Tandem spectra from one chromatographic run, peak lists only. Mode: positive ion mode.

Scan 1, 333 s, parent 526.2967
mz  Rel. Int.
91.054  5
96.015  9
228.159  76
229.160  7
294.967  7
299.147  20
358.257  17
365.982  7
380.231  11
526.297  100

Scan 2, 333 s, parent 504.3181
mz  Rel. Int.
228.159  100
229.163  13
342.185  4
358.255  11
359.274  4
504.315  9

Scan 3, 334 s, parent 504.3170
mz  Rel. Int.
196.130  5
228.158  100
229.164  17
342.192  12
358.259  38
359.259  7

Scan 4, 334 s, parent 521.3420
mz  Rel. Int.
173.087  6
196.129  6
228.159  100
229.166  6
288.089  4
358.258  18
359.266  5
360.269  6
504.313  26
505.316  13

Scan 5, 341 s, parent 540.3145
mz  Rel. Int.
154.086  10
228.152  9
242.173  53
243.176  10
263.023  10
299.149  20
372.280  37
373.273  21
480.479  8
540.311  100

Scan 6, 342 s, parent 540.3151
mz  Rel. Int.
228.159  35
242.175  100
244.190  12
299.140  9
372.275  48
373.273  13
394.251  7
414.485  9
480.362  5
540.312  83

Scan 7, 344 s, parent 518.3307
mz  Rel. Int.
184.072  53
196.140  18
228.162  100
229.160  12
242.173  13
356.218  12
358.217  20
358.257  60
359.259  11
518.338  24

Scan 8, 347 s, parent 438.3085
mz  Rel. Int.
145.120  100
146.125  38
259.149  22
277.163  47
303.179  44
315.198  16
316.964  18
421.274  18
436.281  18
438.303  20

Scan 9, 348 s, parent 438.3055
mz  Rel. Int.
89.060  9
124.045  7
145.122  100
259.163  19
277.162  34
303.180  37
421.275  35
421.312  10
431.104  8
438.306  26

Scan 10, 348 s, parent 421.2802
mz  Rel. Int.
89.057  15
107.084  12
145.121  100
242.166  12
277.175  11
289.225  11
303.180  31
321.182  9
341.246  9
377.281  14

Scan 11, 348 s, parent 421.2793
mz  Rel. Int.
89.060  24
101.099  6
145.122  100
146.125  8
167.073  5
203.091  5
247.124  5
277.169  17
303.177  26

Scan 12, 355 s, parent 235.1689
mz  Rel. Int.
86.096  13
159.080  13
179.109  23
235.170  100

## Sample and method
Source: Homo sapiens
Acquired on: maXis
Preparation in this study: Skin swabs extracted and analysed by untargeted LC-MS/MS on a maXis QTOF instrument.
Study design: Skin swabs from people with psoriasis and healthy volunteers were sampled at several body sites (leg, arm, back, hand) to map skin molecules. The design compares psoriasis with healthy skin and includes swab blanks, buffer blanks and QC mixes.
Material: skin swab
Clinical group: psoriasis
Project: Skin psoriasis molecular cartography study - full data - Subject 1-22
